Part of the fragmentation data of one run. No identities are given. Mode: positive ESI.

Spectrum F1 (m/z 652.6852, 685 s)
652.6871/1.000;
614.3969/0.039;
583.3907/0.034;
554.8707/0.028;
554.3730/0.040;
547.8677/0.030;
525.8492/0.031;
496.3333/0.038;
482.3107/0.028;
467.3072/0.032;
454.2839/0.036;
447.2774/0.034;
418.2524/0.038;
409.2662/0.030;
403.2542/0.035;
395.2549/0.042;
388.2426/0.037;
226.9537/0.031;
144.0818/0.032;
133.0883/0.031;
117.0951/0.033;
99.0856/0.039

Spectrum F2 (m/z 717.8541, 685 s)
679.4589/0.939;
665.4418/0.559;
621.4177/0.682;
607.4032/0.481;
563.3742/0.640;
518.3424/0.618;
505.3322/0.606;
496.3290/0.692;
491.3191/0.567;
489.3228/0.947;
467.3083/0.736;
460.3031/0.927;
447.2930/0.901;
438.2889/0.833;
433.2768/0.777;
431.2792/0.979;
409.2695/0.633;
402.2600/0.582;
389.2511/0.659;
380.2476/0.595;
175.1375/0.671;
117.0957/1.000

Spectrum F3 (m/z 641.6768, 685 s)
641.6780/1.000;
638.1762/0.028;
606.8934/0.025;
569.3817/0.036;
554.3720/0.028;
533.3472/0.027;
526.3542/0.025;
511.3310/0.027;
491.3177/0.025;
467.2994/0.027;
461.2927/0.032;
453.7994/0.026;
453.2941/0.036;
446.2782/0.029;
439.7747/0.029;
438.2876/0.041;
424.2730/0.033;
410.2592/0.031;
403.2466/0.026;
157.1249/0.025;
133.0924/0.036;
99.0859/0.029

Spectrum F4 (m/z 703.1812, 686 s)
700.2180/0.405;
680.4626/0.371;
679.4604/0.862;
621.4194/0.803;
563.3770/0.674;
554.3726/0.423;
525.3527/0.618;
505.3362/0.755;
496.8347/0.368;
496.3322/0.795;
467.8146/0.405;
467.3114/0.956;
447.2940/0.885;
438.7911/0.390;
438.2896/1.000;
409.7709/0.367;
409.2690/0.805;
389.2532/0.716;
380.2492/0.540;
351.2274/0.374;
175.1367/0.358;
117.0960/0.576

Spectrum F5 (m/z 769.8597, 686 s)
769.8599/1.000;
737.5001/0.045;
679.4616/0.039;
621.4172/0.028;
563.3768/0.039;
562.3695/0.027;
533.3528/0.033;
505.3333/0.035;
504.3277/0.045;
496.3313/0.027;
475.3075/0.045;
467.3119/0.038;
447.2926/0.052;
446.2885/0.045;
438.2909/0.034;
417.2677/0.039;
409.2687/0.029;
405.2475/0.026;
388.2480/0.037;
175.1384/0.030;
117.0966/0.045;
99.0864/0.026

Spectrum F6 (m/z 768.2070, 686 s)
753.4975/0.538;
737.5016/0.560;
721.1661/0.439;
695.4519/0.423;
679.4615/0.574;
621.4194/0.544;
563.3779/0.521;
562.3709/0.425;
505.3343/0.626;
496.3307/0.482;
475.3074/0.691;
467.3105/0.573;
447.2932/0.602;
446.2845/0.597;
438.2909/0.433;
417.2688/0.715;
409.2687/0.606;
405.2448/0.437;
389.2524/0.433;
175.1366/0.787;
117.0958/1.000;
99.0864/0.612

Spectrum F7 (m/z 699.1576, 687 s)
679.4601/0.742;
621.4169/0.709;
563.3765/0.723;
554.3729/0.255;
525.3549/0.421;
505.3355/0.956;
496.3329/0.611;
467.8105/0.255;
467.3114/0.748;
447.2945/1.000;
438.7929/0.324;
438.2901/0.676;
409.2686/0.689;
389.2535/0.798;
380.2499/0.513;
371.2415/0.346;
313.2020/0.260;
233.1777/0.391;
175.1367/0.703;
157.1263/0.269;
117.0958/0.777;
115.0800/0.281

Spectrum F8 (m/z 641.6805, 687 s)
641.6804/1.000;
639.3868/0.044;
621.4059/0.033;
592.3766/0.032;
570.3781/0.037;
563.3617/0.030;
554.3762/0.030;
540.3542/0.031;
519.3394/0.034;
496.3305/0.039;
490.3131/0.029;
489.3189/0.031;
475.3120/0.028;
468.3018/0.032;
453.2932/0.036;
447.2865/0.033;
438.2892/0.032;
431.2821/0.032;
418.2602/0.034;
389.2569/0.043;
371.2463/0.032;
89.0660/0.030

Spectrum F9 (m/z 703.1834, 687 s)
700.4706/0.419;
700.2170/0.520;
699.9709/0.351;
679.4614/0.900;
621.4191/0.817;
563.3784/0.758;
554.3749/0.434;
525.3541/0.728;
505.3362/0.770;
496.8340/0.428;
496.3312/0.900;
467.8140/0.444;
467.3122/0.982;
447.2949/1.000;
438.7928/0.458;
438.2913/0.942;
409.7727/0.381;
409.2707/0.979;
389.2542/0.750;
380.2490/0.620;
175.1374/0.456;
117.0965/0.548

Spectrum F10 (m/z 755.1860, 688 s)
755.1863/1.000;
737.4994/0.049;
706.8215/0.047;
706.4880/0.075;
706.1505/0.064;
621.4179/0.030;
569.3817/0.031;
563.3820/0.034;
540.3599/0.033;
511.3379/0.048;
505.3350/0.031;
496.3341/0.037;
482.3177/0.047;
467.3128/0.040;
453.2960/0.046;
438.2917/0.047;
424.2740/0.051;
409.2697/0.033;
395.2555/0.038;
389.2569/0.031;
233.1780/0.033;
117.0960/0.042

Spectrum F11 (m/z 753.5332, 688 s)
750.5165/0.400;
737.5007/0.391;
709.4749/0.411;
706.8207/0.452;
706.4883/0.809;
706.1516/1.000;
679.4678/0.341;
621.4205/0.321;
525.3530/0.359;
511.3371/0.306;
505.3342/0.332;
496.3322/0.381;
482.3138/0.296;
477.3056/0.319;
467.3093/0.379;
453.2951/0.353;
447.2967/0.435;
424.2744/0.406;
419.2628/0.447;
175.1373/0.316;
157.1265/0.322;
117.0967/0.460

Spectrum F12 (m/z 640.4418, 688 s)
621.9114/0.482;
621.4062/0.673;
605.4069/0.567;
563.3616/0.546;
548.3624/0.528;
547.3692/0.511;
540.3577/0.511;
534.3331/0.553;
525.3477/0.739;
518.3503/0.725;
505.3264/0.556;
496.3335/0.521;
475.3090/0.556;
467.3119/1.000;
438.2962/0.718;
417.2733/0.669;
389.2436/0.553;
349.1851/0.588;
177.1137/0.493;
157.1282/0.553;
133.0917/0.500;
87.0508/0.655

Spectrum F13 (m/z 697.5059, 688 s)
695.4747/0.336;
695.2303/0.349;
679.4616/0.524;
621.4190/0.572;
563.3802/0.681;
525.8538/0.350;
525.3529/0.478;
505.3374/0.701;
496.3334/0.591;
467.8133/0.373;
467.3135/0.775;
447.2947/1.000;
438.7921/0.365;
438.2910/0.698;
409.7687/0.369;
409.2689/0.584;
389.2535/0.834;
380.2496/0.358;
233.1793/0.372;
175.1378/0.662;
117.0962/0.961;
115.0817/0.322

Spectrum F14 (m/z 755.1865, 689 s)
755.1854/1.000;
737.5020/0.035;
709.4754/0.033;
706.8214/0.047;
706.4846/0.068;
706.1535/0.072;
679.4643/0.044;
621.4216/0.034;
569.3762/0.033;
511.3369/0.041;
505.3401/0.033;
496.3364/0.033;
482.3179/0.062;
467.3113/0.056;
453.2949/0.045;
447.2910/0.033;
438.2920/0.045;
424.2746/0.052;
409.2691/0.044;
395.2539/0.033;
389.2540/0.041;
117.0958/0.038

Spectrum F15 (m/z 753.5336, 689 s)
709.4708/0.563;
706.8228/0.860;
706.4852/1.000;
706.1506/0.899;
679.4624/0.576;
621.4200/0.601;
569.3787/0.485;
511.3354/0.480;
505.3339/0.734;
482.3161/0.714;
477.3029/0.497;
467.3098/0.701;
453.2980/0.565;
447.2938/0.660;
438.2893/0.554;
424.2773/0.529;
419.2634/0.555;
409.2712/0.627;
395.2542/0.621;
175.1375/0.695;
117.0961/0.844;
99.0859/0.521

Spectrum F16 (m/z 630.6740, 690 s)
630.6746/1.000;
629.0994/0.033;
628.4089/0.028;
570.8681/0.030;
554.3815/0.038;
511.3375/0.034;
505.3345/0.028;
496.3380/0.055;
489.3247/0.059;
467.8094/0.029;
460.2994/0.030;
447.2972/0.036;
438.2902/0.029;
431.2810/0.043;
429.2855/0.030;
424.2714/0.030;
402.2653/0.035;
389.2540/0.028;
373.2421/0.046;
226.9557/0.091;
158.9707/0.047;
157.1252/0.042

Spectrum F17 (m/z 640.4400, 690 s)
637.4198/0.594;
621.4069/0.539;
592.3760/0.455;
563.3637/0.549;
554.3732/0.838;
534.3462/0.490;
525.8516/0.682;
525.3466/0.464;
505.3262/0.653;
496.8385/0.695;
496.3376/0.607;
468.3045/0.442;
467.3122/0.448;
465.2654/0.493;
460.3025/0.455;
453.2932/0.419;
447.2866/1.000;
438.2883/0.591;
402.2596/0.724;
349.1859/0.708;
175.1395/0.630;
87.0501/0.435

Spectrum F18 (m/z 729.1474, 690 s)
727.4763/0.054;
726.8342/0.064;
726.5040/0.128;
726.1661/0.311;
725.8325/0.423;
725.7440/0.029;
725.4937/0.343;
725.1541/0.021;
711.2210/0.032;
710.9843/0.025;
707.8212/0.051;
707.4887/0.126;
707.1536/0.302;
706.8195/0.623;
706.4866/1.000;
706.3762/0.023;
706.1534/0.863;
689.2134/0.023;
117.0976/0.022

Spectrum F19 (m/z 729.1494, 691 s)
727.4800/0.114;
727.1686/0.034;
726.8364/0.144;
726.5015/0.287;
726.1663/0.535;
726.0816/0.022;
725.8320/0.733;
725.4971/0.581;
725.1572/0.038;
711.4695/0.034;
711.2196/0.033;
707.8208/0.021;
707.4884/0.130;
707.1566/0.398;
706.8217/0.758;
706.4871/1.000;
706.1516/0.956;
705.7922/0.025;
689.2156/0.024;
233.1789/0.021;
226.9568/0.024;
157.1267/0.022

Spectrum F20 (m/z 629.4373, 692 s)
621.4189/0.504;
525.8554/0.557;
525.3535/0.987;
518.3466/0.430;
496.3300/0.768;
490.3344/0.438;
489.3317/0.688;
487.3258/0.575;
467.8202/0.575;
447.2941/0.417;
438.2871/0.570;
433.2835/0.619;
431.7791/0.426;
402.2595/0.500;
389.2526/0.601;
380.2455/0.509;
323.2166/0.531;
305.1649/0.412;
226.9573/1.000;
158.9712/0.684;
117.0972/0.421;
87.0491/0.469

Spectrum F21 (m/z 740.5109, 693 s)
740.5109/1.000;
737.5031/0.065;
723.4880/0.040;
679.4666/0.041;
665.4500/0.036;
547.3641/0.046;
525.8580/0.036;
518.3450/0.036;
505.3341/0.038;
496.3296/0.041;
489.3246/0.049;
467.3107/0.041;
460.3053/0.056;
447.2946/0.048;
438.2917/0.073;
433.2784/0.038;
431.2821/0.058;
409.2716/0.056;
402.2638/0.044;
373.2415/0.039;
175.1383/0.040;
117.0964/0.058

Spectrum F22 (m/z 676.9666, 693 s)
676.9619/0.499;
675.4556/0.734;
675.2010/0.503;
674.9551/0.649;
674.7090/1.000;
674.4503/0.492;
621.4194/0.431;
613.4093/0.377;
591.3890/0.451;
555.3618/0.548;
554.3790/0.372;
527.3434/0.377;
525.3543/0.445;
505.3282/0.371;
497.3241/0.383;
496.3336/0.426;
438.2916/0.426;
410.2655/0.371;
409.2716/0.379;
175.1371/0.469;
133.0906/0.417;
117.0958/0.461

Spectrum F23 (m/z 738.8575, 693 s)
736.9949/0.717;
736.7399/0.767;
736.4824/0.571;
736.1787/0.599;
735.8432/0.725;
679.4646/0.702;
665.4467/0.548;
621.4205/0.703;
505.3385/0.631;
496.3333/0.737;
491.3208/0.722;
489.3240/0.566;
467.3123/0.812;
460.3029/0.649;
447.2949/0.566;
438.2936/0.877;
433.2789/0.662;
431.2832/0.772;
409.2712/0.982;
389.2522/0.643;
157.1276/0.590;
117.0965/1.000

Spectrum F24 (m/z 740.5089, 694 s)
740.5101/1.000;
737.4985/0.049;
723.4846/0.039;
679.4617/0.034;
665.4431/0.032;
621.4161/0.035;
518.3447/0.033;
505.3351/0.031;
496.3310/0.047;
489.3246/0.042;
467.3102/0.062;
460.3053/0.050;
447.2946/0.043;
438.2895/0.059;
433.2785/0.035;
431.7855/0.031;
431.2806/0.046;
409.2721/0.052;
402.2617/0.035;
389.2564/0.038;
175.1379/0.030;
117.0968/0.047

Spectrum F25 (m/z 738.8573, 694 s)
736.9943/0.661;
736.7401/0.851;
723.4904/0.537;
679.4585/0.564;
665.4467/0.500;
621.4116/0.688;
563.3770/0.703;
547.3652/0.655;
518.3472/0.551;
496.3269/0.646;
489.3183/0.509;
467.3114/0.685;
460.3036/0.706;
447.2946/0.844;
438.2911/0.641;
433.2805/0.789;
431.2835/0.733;
409.2697/0.777;
389.2515/0.496;
380.2489/0.513;
175.1371/0.794;
117.0960/1.000

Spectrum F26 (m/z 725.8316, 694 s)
725.8331/1.000;
707.1566/0.063;
706.8185/0.144;
706.4864/0.301;
706.1520/0.259;
679.4587/0.088;
621.4189/0.052;
583.3966/0.042;
563.3735/0.050;
525.3551/0.061;
505.3354/0.064;
496.3304/0.084;
467.8137/0.049;
467.3123/0.088;
447.2963/0.078;
438.7917/0.046;
438.2916/0.086;
409.2691/0.096;
389.2535/0.045;
380.2509/0.053;
175.1373/0.051;
117.0952/0.049

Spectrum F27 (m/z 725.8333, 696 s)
725.8348/1.000;
706.8196/0.089;
706.4888/0.163;
706.1511/0.126;
679.4594/0.073;
621.4202/0.047;
563.3766/0.060;
554.3735/0.044;
525.3505/0.055;
505.3367/0.057;
496.3339/0.095;
467.8138/0.050;
467.3119/0.074;
447.2954/0.082;
438.7914/0.050;
438.2898/0.085;
409.2694/0.070;
389.2540/0.050;
380.2493/0.067;
186.1283/0.039;
175.1376/0.056;
117.0963/0.054

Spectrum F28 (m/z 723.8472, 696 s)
721.8320/0.312;
721.4982/0.786;
721.1619/1.000;
720.8273/0.829;
706.8239/0.293;
706.4868/0.543;
706.1531/0.556;
679.4600/0.521;
621.4177/0.434;
563.3795/0.391;
525.3513/0.381;
505.3356/0.387;
496.3321/0.521;
467.8113/0.304;
467.3104/0.481;
447.2950/0.456;
438.2906/0.486;
409.2709/0.501;
389.2534/0.312;
380.2495/0.467;
175.1372/0.318;
117.0961/0.448

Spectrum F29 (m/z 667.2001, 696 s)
667.1986/1.000;
663.9423/0.056;
663.6921/0.052;
620.4130/0.041;
555.3751/0.049;
504.3306/0.079;
496.8345/0.051;
496.3343/0.049;
482.3197/0.053;
475.8095/0.041;
467.3056/0.045;
447.2940/0.048;
446.7928/0.042;
446.2905/0.050;
438.2868/0.052;
410.2587/0.048;
409.2644/0.046;
403.2503/0.041;
389.2570/0.043;
226.9574/0.076;
117.0977/0.051;
115.0820/0.043

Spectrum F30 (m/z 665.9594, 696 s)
665.9605/0.884;
664.2014/0.556;
663.9343/0.400;
663.6974/0.621;
663.4497/0.921;
563.3705/0.414;
562.3691/0.363;
555.3701/0.491;
533.3467/0.378;
525.3461/0.392;
504.3294/0.531;
490.3176/0.366;
477.3049/0.365;
475.3074/0.419;
461.2946/0.355;
446.2875/0.408;
425.2695/0.416;
409.2689/0.476;
226.9558/1.000;
158.9691/0.654;
133.0909/0.411;
117.0972/0.559

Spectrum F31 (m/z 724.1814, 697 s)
721.4945/0.646;
721.1628/1.000;
720.8268/0.548;
706.1532/0.662;
679.4603/0.799;
621.4213/0.744;
563.3784/0.715;
554.3765/0.500;
525.3538/0.733;
505.3365/0.806;
496.8352/0.536;
496.3313/0.946;
467.8133/0.468;
467.3117/0.955;
447.2950/0.864;
438.7946/0.478;
438.2919/0.955;
409.2696/0.810;
389.2531/0.669;
380.2481/0.594;
175.1371/0.597;
117.0967/0.665

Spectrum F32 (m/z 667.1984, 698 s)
667.1984/1.000;
583.3937/0.044;
554.8723/0.048;
540.3612/0.038;
525.3514/0.063;
511.3414/0.043;
504.3275/0.051;
496.3299/0.043;
490.3268/0.039;
489.3228/0.044;
475.3043/0.041;
468.2994/0.044;
467.3097/0.070;
461.2896/0.038;
447.2937/0.043;
446.2922/0.074;
438.2952/0.053;
417.2665/0.060;
388.2478/0.054;
226.9547/0.086;
175.1383/0.040;
117.0972/0.059

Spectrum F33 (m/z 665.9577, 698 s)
665.9609/1.000;
663.9445/0.330;
663.6935/0.459;
663.4464/0.374;
591.3939/0.333;
563.3725/0.330;
554.3794/0.456;
526.3444/0.362;
525.3524/0.653;
519.3382/0.316;
504.3313/0.524;
497.3214/0.441;
467.3146/0.530;
447.2939/0.339;
438.2905/0.341;
424.2800/0.338;
417.2675/0.444;
410.2564/0.323;
409.2720/0.312;
226.9552/0.883;
158.9716/0.432;
117.0950/0.454

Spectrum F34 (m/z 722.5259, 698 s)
720.8270/0.382;
679.4614/0.725;
621.4176/0.642;
563.3785/0.557;
554.8759/0.306;
554.3733/0.483;
525.8556/0.328;
525.3519/0.503;
505.3359/0.647;
496.8329/0.421;
496.3316/0.749;
467.8134/0.383;
467.3118/0.892;
447.2946/0.827;
438.7917/0.470;
438.2910/1.000;
409.2711/0.748;
389.2536/0.518;
380.2493/0.714;
186.1278/0.310;
175.1371/0.372;
117.0960/0.461

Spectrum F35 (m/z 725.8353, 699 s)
725.8355/1.000;
679.4603/0.068;
621.4215/0.056;
583.3934/0.028;
563.3774/0.048;
554.3749/0.046;
525.8566/0.029;
525.3541/0.048;
505.3365/0.061;
496.8336/0.039;
496.3320/0.066;
467.8145/0.048;
467.3122/0.078;
447.2960/0.074;
438.7922/0.035;
438.2910/0.095;
409.2711/0.074;
389.2536/0.056;
380.2485/0.048;
186.1287/0.037;
175.1377/0.036;
117.0964/0.046

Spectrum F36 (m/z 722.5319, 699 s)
679.4623/0.746;
621.4208/0.578;
583.3949/0.302;
563.3769/0.560;
554.3732/0.389;
525.8569/0.302;
525.3525/0.653;
505.3349/0.680;
496.8353/0.309;
496.3336/0.887;
467.8152/0.427;
467.3117/1.000;
447.2949/0.785;
438.7945/0.405;
438.2916/0.992;
409.7698/0.294;
409.2710/0.950;
389.2528/0.538;
380.2500/0.647;
186.1292/0.330;
175.1376/0.416;
117.0957/0.527

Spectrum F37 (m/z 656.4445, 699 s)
656.4430/1.000;
654.9058/0.040;
653.4324/0.040;
653.1900/0.040;
652.9319/0.054;
651.4346/0.043;
621.4182/0.044;
569.3791/0.067;
554.3674/0.042;
540.3590/0.060;
533.3490/0.048;
525.3572/0.044;
511.3386/0.088;
504.3264/0.070;
482.8162/0.045;
482.3134/0.053;
468.3015/0.047;
463.2872/0.040;
453.2934/0.054;
446.2807/0.056;
226.9546/0.040;
133.0903/0.043

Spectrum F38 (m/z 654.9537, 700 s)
652.9374/0.642;
652.6846/1.000;
652.4426/0.731;
652.1093/0.486;
651.7722/0.399;
651.4375/0.692;
627.4246/0.404;
613.4129/0.373;
555.3641/0.389;
540.3588/0.834;
511.3364/0.377;
482.3193/0.411;
468.3053/0.474;
453.2935/0.389;
446.2903/0.466;
417.7684/0.445;
409.2709/0.562;
403.2593/0.368;
395.2566/0.464;
388.2427/0.406;
158.9683/0.449;
133.0922/0.387

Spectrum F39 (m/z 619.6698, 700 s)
619.6665/1.000;
617.9081/0.109;
617.4059/0.177;
609.3790/0.048;
583.3950/0.060;
573.3575/0.083;
563.3822/0.046;
554.8683/0.057;
526.3532/0.046;
525.3532/0.059;
519.3462/0.046;
506.3373/0.054;
496.8386/0.057;
496.3301/0.063;
467.3097/0.071;
438.2870/0.065;
432.2693/0.056;
409.2736/0.051;
374.2380/0.061;
351.2291/0.044;
226.9569/0.054;
90.9824/0.053

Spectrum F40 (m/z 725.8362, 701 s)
725.8366/1.000;
679.4628/0.057;
621.4204/0.055;
563.3798/0.054;
554.3763/0.039;
525.8560/0.032;
525.3554/0.066;
505.3377/0.059;
496.8351/0.038;
496.3333/0.080;
467.8147/0.043;
467.3116/0.081;
447.2966/0.062;
438.7941/0.041;
438.2917/0.078;
409.7739/0.035;
409.2702/0.064;
389.2546/0.053;
380.2512/0.054;
186.1288/0.031;
175.1385/0.030;
117.0963/0.039

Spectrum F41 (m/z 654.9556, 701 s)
653.1876/0.708;
652.9387/0.819;
652.6864/0.724;
652.4445/0.939;
651.4434/1.000;
584.3886/0.613;
555.3694/0.689;
533.3568/0.743;
526.3420/0.654;
511.3394/0.613;
475.3067/0.867;
468.3127/0.603;
460.3035/0.603;
453.2921/0.829;
447.2949/0.714;
424.2802/0.838;
419.2604/0.762;
417.2635/0.603;
402.2640/0.689;
226.9588/0.660;
175.1372/0.762;
117.0973/0.730

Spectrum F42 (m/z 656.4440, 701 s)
656.4453/1.000;
598.4015/0.056;
569.3788/0.061;
554.3750/0.041;
548.3566/0.040;
540.3546/0.044;
533.3586/0.056;
525.3470/0.049;
511.3367/0.047;
504.3309/0.052;
497.3272/0.042;
483.3045/0.043;
482.3181/0.056;
453.8043/0.050;
447.2943/0.042;
446.2907/0.047;
439.2869/0.044;
432.2819/0.044;
424.7821/0.044;
424.2690/0.041;
417.2686/0.042;
99.0859/0.042

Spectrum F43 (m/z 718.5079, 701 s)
715.2323/0.348;
714.9810/0.537;
679.4664/0.766;
621.4214/0.754;
563.3788/0.647;
554.3760/0.438;
525.3553/0.502;
505.3369/0.881;
496.3325/0.607;
467.8169/0.341;
467.3136/0.845;
447.2958/1.000;
438.7937/0.362;
438.2911/0.850;
409.2726/0.731;
389.2549/0.624;
380.2518/0.426;
233.1795/0.386;
186.1283/0.336;
175.1376/0.606;
117.0965/0.961;
99.0871/0.337

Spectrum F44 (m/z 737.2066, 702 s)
679.4642/1.000;
665.4485/0.797;
547.3667/0.902;
525.3535/0.747;
518.3492/0.951;
505.3391/0.777;
496.3336/0.697;
489.8262/0.803;
489.3256/0.989;
467.3105/0.800;
460.3047/0.819;
447.2947/0.957;
438.2921/0.855;
433.2794/0.753;
431.2811/0.749;
409.2707/0.948;
402.2626/0.914;
389.2550/0.759;
380.2519/0.969;
373.2431/0.734;
175.1378/0.772;
117.0962/0.762

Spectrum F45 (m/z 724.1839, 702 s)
680.4647/0.315;
679.4623/0.880;
621.4203/0.752;
583.3954/0.317;
563.3786/0.567;
554.3754/0.458;
525.8568/0.361;
525.3557/0.658;
505.3366/0.688;
496.8352/0.407;
496.3337/0.783;
467.8131/0.477;
467.3124/1.000;
447.2961/0.883;
438.7929/0.378;
438.2918/0.926;
409.2705/0.796;
389.2543/0.654;
380.2495/0.523;
186.1286/0.302;
175.1376/0.451;
117.0967/0.624

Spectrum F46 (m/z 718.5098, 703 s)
715.4839/0.354;
715.2354/0.369;
714.9826/0.652;
679.4623/0.853;
621.4203/0.803;
563.3799/0.756;
554.3766/0.402;
525.3548/0.779;
505.3371/0.872;
496.3338/0.686;
467.8139/0.362;
467.3126/0.855;
447.2963/0.970;
438.2911/0.997;
409.2713/0.841;
389.2553/0.735;
380.2520/0.525;
233.1788/0.438;
175.1377/0.684;
157.1276/0.351;
157.1082/0.403;
117.0961/1.000

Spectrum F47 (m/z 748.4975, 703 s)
746.1674/0.039;
745.8408/0.051;
745.5131/0.070;
745.1813/0.092;
744.8436/0.084;
744.5067/0.028;
727.1763/0.038;
726.8405/0.166;
726.5050/0.341;
726.1707/0.701;
725.8351/1.000;
725.5007/0.981;
226.9572/0.020;
117.0975/0.025

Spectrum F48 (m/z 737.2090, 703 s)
735.4562/0.505;
723.4957/0.611;
679.4609/0.557;
621.4176/0.531;
583.3972/0.468;
525.3539/0.637;
518.3449/0.669;
505.3384/0.572;
496.3370/0.659;
491.3240/0.571;
489.3244/0.679;
467.3127/0.766;
460.3040/0.774;
447.2970/0.602;
438.2917/1.000;
433.2789/0.629;
431.2827/0.714;
409.2706/0.796;
402.2627/0.650;
389.2543/0.512;
175.1370/0.504;
117.0957/0.644

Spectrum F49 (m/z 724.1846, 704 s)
680.4653/0.315;
679.4634/0.821;
621.4203/0.739;
563.3783/0.699;
554.3759/0.500;
525.8570/0.355;
525.3549/0.632;
505.3373/0.741;
496.8375/0.372;
496.3335/0.881;
467.8144/0.431;
467.3130/1.000;
447.2963/0.886;
438.7933/0.434;
438.2915/0.926;
409.7735/0.372;
409.2716/0.771;
389.2551/0.650;
380.2504/0.578;
186.1291/0.315;
175.1381/0.452;
117.0964/0.561

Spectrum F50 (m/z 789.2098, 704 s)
789.2108/1.000;
786.5290/0.029;
740.5139/0.056;
740.1721/0.033;
737.5049/0.033;
725.8389/0.030;
725.4977/0.040;
679.4599/0.045;
525.3575/0.034;
505.3393/0.037;
504.3321/0.056;
475.3089/0.040;
467.3113/0.034;
447.2936/0.034;
446.2924/0.045;
438.2908/0.036;
417.2696/0.042;
409.2704/0.029;
405.2489/0.041;
186.1292/0.030;
117.0964/0.055;
99.0858/0.034

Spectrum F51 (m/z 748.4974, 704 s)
746.1808/0.025;
745.8448/0.034;
745.5133/0.069;
745.1815/0.109;
744.8415/0.097;
727.1769/0.042;
726.8418/0.127;
726.5060/0.330;
726.1704/0.722;
725.8382/1.000;
725.5027/0.890;
725.1770/0.021;
226.9589/0.023

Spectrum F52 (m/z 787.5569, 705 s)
785.5228/0.691;
753.5036/0.647;
740.5138/0.740;
725.4959/0.678;
695.4545/0.664;
563.3771/0.688;
562.3682/0.838;
533.8536/0.613;
533.3473/0.806;
504.3294/0.798;
475.3121/0.706;
467.3139/1.000;
447.2954/0.793;
438.2964/0.935;
417.2705/0.602;
409.2691/0.684;
405.2493/0.887;
389.2504/0.700;
388.2482/0.726;
175.1388/0.615;
157.1271/0.798;
117.0962/0.851

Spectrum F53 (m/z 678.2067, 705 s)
678.2063/1.000;
676.4527/0.078;
675.9625/0.161;
675.4501/0.218;
621.4234/0.066;
611.3649/0.090;
607.3860/0.090;
584.3882/0.078;
576.3968/0.077;
554.8776/0.074;
554.3753/0.068;
505.3393/0.094;
496.3351/0.107;
489.3263/0.066;
467.3199/0.069;
438.2925/0.080;
437.2355/0.080;
409.2706/0.069;
389.2505/0.091;
351.2284/0.070;
175.1385/0.074;
117.0964/0.081

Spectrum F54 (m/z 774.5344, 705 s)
774.5350/1.000;
737.5030/0.043;
726.5030/0.039;
726.1696/0.085;
725.8351/0.167;
725.5023/0.150;
709.4717/0.034;
679.4595/0.040;
554.3792/0.034;
525.3522/0.035;
511.3389/0.046;
496.3319/0.044;
482.3227/0.053;
467.3132/0.040;
453.2982/0.060;
447.2968/0.050;
438.2931/0.048;
424.2778/0.035;
226.9566/0.037;
186.1290/0.039;
117.0961/0.048;
99.0855/0.039

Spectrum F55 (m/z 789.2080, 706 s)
789.2106/1.000;
737.4980/0.029;
725.8364/0.036;
679.4594/0.038;
563.3831/0.026;
533.3495/0.025;
505.3401/0.025;
504.3290/0.024;
475.8086/0.024;
475.3116/0.039;
467.3123/0.049;
447.2940/0.040;
446.2909/0.037;
438.2923/0.034;
417.2691/0.029;
389.2523/0.024;
380.2469/0.031;
359.2248/0.027;
175.1372/0.040;
157.1280/0.029;
117.0974/0.042;
99.0860/0.027

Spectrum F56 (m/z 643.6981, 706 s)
641.9274/0.400;
641.6823/0.207;
641.4195/0.534;
640.9108/0.970;
640.4123/1.000;
613.4146/0.197;
583.3885/0.218;
554.3737/0.205;
547.3720/0.327;
497.3310/0.219;
496.8340/0.223;
496.3292/0.401;
489.3385/0.201;
467.3175/0.220;
460.2994/0.220;
447.3008/0.219;
439.2820/0.197;
438.2905/0.258;
424.2783/0.234;
410.2628/0.197;
409.2753/0.232;
117.0988/0.196

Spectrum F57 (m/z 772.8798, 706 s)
767.5187/0.238;
726.5062/0.360;
726.1694/0.486;
725.8311/1.000;
725.5023/0.857;
563.3820/0.254;
540.3574/0.246;
525.3581/0.229;
511.3406/0.392;
482.8182/0.254;
482.3185/0.229;
467.3143/0.258;
453.2975/0.317;
447.2934/0.249;
438.2926/0.288;
424.2772/0.262;
419.2628/0.279;
409.2747/0.280;
395.2550/0.259;
226.9557/0.443;
175.1373/0.262;
157.1269/0.269

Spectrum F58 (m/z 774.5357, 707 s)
774.5347/1.000;
767.5197/0.045;
726.5028/0.037;
726.1721/0.094;
725.8359/0.138;
725.5013/0.129;
621.4215/0.033;
563.3771/0.032;
540.3580/0.035;
525.3553/0.035;
511.3373/0.053;
505.3369/0.033;
496.3344/0.037;
482.3181/0.049;
467.3112/0.046;
453.2967/0.043;
438.2928/0.048;
424.2752/0.048;
409.2684/0.037;
175.1383/0.034;
117.0965/0.047;
99.0864/0.033

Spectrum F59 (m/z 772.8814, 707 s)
737.5026/0.294;
726.5016/0.384;
726.1683/0.538;
725.8345/1.000;
725.5052/0.600;
621.4201/0.243;
525.3596/0.318;
511.3348/0.273;
505.3429/0.235;
496.3359/0.250;
482.8182/0.247;
482.3159/0.306;
467.3135/0.311;
453.2990/0.340;
447.2928/0.227;
438.2887/0.350;
424.2745/0.277;
409.2732/0.368;
233.1809/0.254;
226.9557/0.329;
175.1373/0.294;
117.0958/0.423

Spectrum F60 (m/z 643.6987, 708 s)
641.9302/0.333;
641.6749/0.281;
641.4175/0.613;
640.9150/1.000;
640.4156/0.953;
607.3975/0.206;
554.3711/0.378;
547.3714/0.209;
526.3467/0.207;
519.3400/0.228;
511.3418/0.202;
496.3372/0.346;
467.3173/0.236;
447.2946/0.227;
431.2859/0.255;
425.2646/0.312;
409.7686/0.223;
395.2514/0.213;
373.2357/0.223;
351.2314/0.278;
338.1983/0.204;
133.0892/0.213

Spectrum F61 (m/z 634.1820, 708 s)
634.1790/1.000;
632.4174/0.056;
631.4081/0.131;
630.9227/0.046;
576.3889/0.031;
562.3786/0.029;
548.3672/0.032;
526.3510/0.036;
525.3569/0.034;
504.3241/0.049;
490.3149/0.032;
482.3155/0.028;
467.3126/0.057;
453.8124/0.032;
424.2722/0.036;
409.2680/0.032;
402.2578/0.030;
381.2402/0.049;
362.9252/0.039;
226.9564/0.408;
158.9715/0.134;
90.9813/0.029

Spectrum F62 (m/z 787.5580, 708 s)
785.5229/0.642;
740.5146/0.728;
737.5087/0.884;
726.1777/0.508;
725.5013/0.574;
695.4643/0.472;
563.3768/0.585;
533.3500/0.671;
525.3464/0.574;
518.3414/0.494;
505.3375/0.513;
504.3253/0.642;
496.3341/0.640;
475.3094/0.705;
447.2987/1.000;
446.2876/0.816;
438.2928/0.474;
417.2663/0.492;
186.1302/0.626;
175.1385/0.834;
157.1280/0.576;
117.0977/0.687

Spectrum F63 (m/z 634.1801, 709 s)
634.1776/1.000;
632.4103/0.048;
631.4052/0.095;
631.1786/0.036;
576.3927/0.044;
554.3687/0.023;
518.3467/0.025;
511.3546/0.021;
489.3275/0.020;
475.3050/0.024;
467.3223/0.037;
463.2884/0.021;
461.2960/0.025;
460.3043/0.040;
453.2959/0.025;
438.2902/0.040;
409.2747/0.027;
374.2306/0.023;
351.2196/0.021;
226.9545/0.225;
158.9690/0.093;
90.9818/0.028

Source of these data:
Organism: Mus musculus
Mass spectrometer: impact
This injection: time: day 0 post-infection; treatment: uninfected control; material: feces; health: healthy; extract: 50% methanol; method: LC-MS C18 positive ESI, maXis Impact; infection phase: pre; latitude and longitude as deposited: 32.84 N, 117.26 W
Keywords: Chagas, fecal, Trypanosoma cruzi
MassIVE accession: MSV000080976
